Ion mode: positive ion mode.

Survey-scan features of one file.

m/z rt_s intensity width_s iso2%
779.316 814 1.5e1 4 -
542.177 815 3.1e1 6 -
539.696 815 2.2e1 4 -
399.394 815 2.1e1 3 -
366.369 815 1.8e1 5 -
537.185 815 5.7e1 8 -
888.515 815 2.9e1 5 -
184.988 816 5.0e1 6 -
291.612 816 3.6e1 3 -
158.964 816 2.1e1 8 -
141.984 817 3.4e1 4 -
599.416 817 1.6e1 4 -
639.106 817 2.1e1 3 -
115.964 817 2.0e1 5 -
973.430 818 2.2e1 5 -
223.992 818 1.8e1 5 -
509.289 818 4.2e1 3 -
113.966 819 1.5e1 9 -
141.956 819 2.3e1 5 -
245.882 820 2.1e1 5 -
145.957 820 1.9e1 9 -
435.249 821 3.6e1 5 -
457.230 822 3.6e1 3 -
493.153 822 2.2e1 3 -
139.990 823 7.7e1 17 -
263.238 823 5.8e1 4 -
110.017 823 2.5e1 33 -
101.072 823 2.0e1 23 -
591.079 823 1.5e1 7 -
377.327 824 1.7e1 5 -
834.622 824 1.6e1 4 -
277.216 824 7.2e1 4 -
333.137 824 4.3e1 4 -
113.966 824 1.8e1 6 -
319.299 825 5.0e1 6 -
457.222 825 3.3e1 5 -
217.194 825 1.5e1 4 -
143.961 826 5.3e1 6 -
491.161 826 3.8e1 8 -
115.967 826 2.8e1 11 -
